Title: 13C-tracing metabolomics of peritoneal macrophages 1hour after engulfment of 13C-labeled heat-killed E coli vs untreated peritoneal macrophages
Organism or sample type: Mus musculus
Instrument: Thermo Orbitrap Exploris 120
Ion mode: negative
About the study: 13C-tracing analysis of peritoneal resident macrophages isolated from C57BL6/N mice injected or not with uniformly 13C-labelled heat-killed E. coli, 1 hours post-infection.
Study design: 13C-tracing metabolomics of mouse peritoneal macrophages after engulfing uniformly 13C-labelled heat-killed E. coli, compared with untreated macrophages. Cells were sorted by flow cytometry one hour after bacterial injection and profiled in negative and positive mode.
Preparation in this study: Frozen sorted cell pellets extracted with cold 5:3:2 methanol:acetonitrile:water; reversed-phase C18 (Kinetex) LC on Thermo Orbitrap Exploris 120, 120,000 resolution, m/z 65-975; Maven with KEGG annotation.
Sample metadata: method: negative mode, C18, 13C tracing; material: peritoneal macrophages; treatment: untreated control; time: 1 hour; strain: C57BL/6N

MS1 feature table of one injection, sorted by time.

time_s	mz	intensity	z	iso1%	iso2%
125	311.117	3.3e5	-	-	-
125	403.252	2.7e5	-	-	-
125	383.244	2.6e5	-	-	-
125	808.513	2.0e5	-	-	-
125	557.334	2.0e5	-	-	-
125	499.292	2.0e5	-	-	-
125	180.067	1.7e5	-	-	-
125	732.482	1.4e5	-	-	-
125	297.244	1.3e5	-	-	-
125	966.515	1.2e5	-	-	-
125	98.025	1.0e5	-	-	-
125	357.247	5.6e5	-	-	-
125	195.139	5.5e5	-	-	-
125	405.268	2.6e5	-	-	-
125	295.191	2.5e5	-	-	-
125	487.291	2.2e5	-	-	-
125	527.287	1.9e5	-	-	-
125	73.029	1.3e5	-	-	-
125	497.276	1.3e5	-	-	-
125	287.114	1.3e5	-	-	-
125	239.165	3.5e5	-	-	-
125	97.328	3.4e5	-	-	-
125	847.626	2.2e5	-	-	-
125	299.081	2.1e5	-	-	-
125	385.172	1.4e5	-	-	-
125	297.207	7.2e5	1	18	-
125	83.025	4.8e5	-	-	-
125	866.592	3.5e5	-	-	-
126	93.021	2.1e5	-	-	-
126	389.340	1.3e5	-	-	-
126	207.139	5.8e5	-	-	-
126	351.217	2.2e5	-	-	-
126	445.200	2.2e5	-	-	-
126	312.823	1.6e5	-	-	-
126	289.129	1.3e5	-	-	-
126	339.181	1.2e5	-	-	-
126	160.038	1.2e5	-	-	-
126	169.123	5.7e5	-	-	-
126	314.242	2.4e5	-	-	-
126	497.168	1.9e5	-	-	-
126	418.271	1.6e5	-	-	-
126	543.445	1.2e5	-	-	-
127	330.265	7.7e5	-	-	-
127	429.180	7.3e5	-	-	-
127	369.265	3.4e5	-	-	-
127	415.270	2.4e5	-	-	-
127	387.275	2.4e5	-	-	-
127	787.926	1.9e5	-	-	-
127	967.017	1.6e5	-	-	-
127	455.302	1.3e5	-	-	-
127	389.182	1.2e5	-	-	-
127	677.449	1.2e5	-	-	-
127	464.315	6.6e5	-	-	-
127	457.281	2.7e5	-	-	-
127	389.255	2.2e5	-	-	-
127	819.496	1.8e5	-	-	-
127	390.296	1.6e5	-	-	-
127	427.306	1.5e5	-	-	-
127	515.323	1.3e5	-	-	-
127	449.174	7.0e5	1	36	41
127	167.144	6.0e5	-	-	-
127	571.328	4.3e5	-	-	-
127	421.148	3.7e5	-	-	-
127	441.286	2.8e5	-	-	-
127	868.607	2.5e5	-	-	-
127	219.088	2.3e5	-	-	-
127	499.328	1.9e5	-	-	-
127	391.270	1.3e5	-	-	-
127	824.581	1.2e5	-	-	-
127	329.233	6.2e5	-	-	-
127	816.576	4.3e5	-	-	-
127	355.249	3.4e5	-	-	-
127	359.263	2.5e5	-	-	-
127	422.258	1.7e5	-	-	-
127	112.052	1.7e5	-	-	-
127	776.544	1.6e5	-	-	-
127	303.145	1.4e5	-	-	-
128	561.401	8.1e5	1	42	-
128	417.268	6.7e5	-	-	-
128	631.516	3.0e5	-	-	-
128	443.301	2.3e5	-	-	-
128	523.295	2.3e5	-	-	-
128	367.249	2.3e5	-	-	-
128	390.329	2.1e5	-	-	-
128	429.286	2.0e5	-	-	-
128	541.303	2.0e5	-	-	-
128	365.233	1.9e5	-	-	-
128	199.098	1.9e5	-	-	-
128	381.265	1.0e5	-	-	-
128	253.181	3.7e5	-	-	-
128	565.396	2.9e5	-	-	-
128	343.177	1.8e5	-	-	-
128	309.207	1.8e5	-	-	-
128	71.014	1.3e5	-	-	-
128	359.207	1.2e5	-	-	-
128	194.082	4.2e5	-	-	-
128	791.564	3.1e5	-	-	-
128	397.259	1.7e5	-	-	-
128	587.341	1.3e5	-	-	-
128	311.223	9.0e5	1	27	-
128	455.266	2.5e5	-	-	-
128	389.283	2.3e5	-	-	-
128	277.181	2.2e5	-	-	-
128	475.255	1.7e5	-	-	-
128	173.082	1.7e5	-	-	-
128	171.066	1.4e5	-	-	-
128	409.261	1.4e5	-	-	-
128	339.218	1.1e5	-	-	-
128	453.287	1.1e5	-	-	-
129	171.139	8.1e5	-	-	-
129	352.202	4.9e5	-	-	-
129	802.560	1.7e5	-	-	-
129	289.129	1.3e5	-	-	-
129	329.270	1.9e5	-	-	-
129	399.312	1.9e5	-	-	-
129	439.306	1.8e5	-	-	-
129	545.263	1.5e5	-	-	-
129	243.088	1.1e5	-	-	-
129	389.273	9.0e5	1	27	-
129	253.145	7.7e5	-	-	-
129	459.327	1.7e5	-	-	-
129	733.550	1.6e5	-	-	-
129	281.249	2.9e5	-	-	-
129	375.280	2.8e5	-	-	-
129	413.197	2.7e5	-	-	-
129	412.171	2.4e5	-	-	-
129	769.496	2.3e5	-	-	-
129	448.167	2.1e5	-	-	-
129	389.341	2.1e5	-	-	-
129	213.077	1.6e5	-	-	-
129	764.556	1.5e5	-	-	-
129	344.271	1.3e5	-	-	-
129	325.202	1.2e5	-	-	-
130	819.595	7.6e5	-	-	-
130	366.163	5.0e5	-	-	-
130	725.469	2.8e5	-	-	-
130	407.283	2.7e5	-	-	-
130	217.108	1.9e5	-	-	-
130	272.231	1.8e5	-	-	-
130	455.302	1.5e5	-	-	-
130	483.333	1.5e5	-	-	-
130	432.868	8.7e5	-	-	-
130	490.892	7.9e5	-	-	-
130	318.905	7.3e5	-	-	-
130	316.908	6.5e5	-	-	-
130	343.249	6.2e5	-	-	-
130	474.879	6.1e5	-	-	-
130	681.443	5.5e5	1	35	-
130	486.898	5.4e5	-	-	-
130	476.876	4.7e5	-	-	-
130	492.889	3.6e5	-	-	-
130	320.902	3.3e5	-	-	-
130	282.928	3.2e5	-	-	-
130	280.931	3.1e5	-	-	-
130	472.882	3.0e5	-	-	-
130	434.865	2.6e5	-	-	-
130	147.959	1.9e5	-	-	-
130	385.296	1.7e5	-	-	-
130	415.198	1.3e5	-	-	-
130	637.417	6.2e5	-	-	-
130	524.279	2.8e5	-	-	-
130	493.867	2.3e5	-	-	-
130	373.187	1.5e5	-	-	-
131	299.223	5.0e5	-	-	-
131	378.250	4.4e5	-	-	-
131	385.260	4.3e5	-	-	-
131	323.223	3.1e5	-	-	-
131	405.286	3.0e5	-	-	-
131	478.873	1.9e5	-	-	-
131	127.040	8.0e5	-	-	-
131	593.391	5.6e5	1	35	-
131	549.365	3.8e5	-	-	-
131	604.462	3.7e5	-	-	-
131	339.179	3.2e5	-	-	-
131	65.275	2.9e5	-	-	-
131	373.260	1.7e5	-	-	-
131	329.197	1.6e5	-	-	-
131	601.451	1.6e5	-	-	-
131	535.348	1.5e5	-	-	-
131	213.186	1.4e5	-	-	-
131	489.270	1.3e5	-	-	-
131	425.176	1.2e5	-	-	-
131	83.050	8.3e5	-	-	-
131	509.261	4.0e5	1	30	-
131	665.448	3.2e5	-	-	-
131	353.164	3.2e5	-	-	-
131	731.568	2.8e5	-	-	-
131	461.312	2.7e5	-	-	-
131	359.244	2.0e5	-	-	-
131	515.359	2.0e5	-	-	-
131	241.145	1.3e5	-	-	-
131	453.322	1.3e5	-	-	-
131	183.139	6.6e5	-	-	-
131	419.283	4.2e5	-	-	-
131	346.260	3.0e5	-	-	-
131	505.338	2.9e5	-	-	-
131	817.579	2.7e5	-	-	-
131	778.560	2.7e5	1	49	-
131	820.599	2.3e5	-	-	-
131	521.387	2.3e5	-	-	-
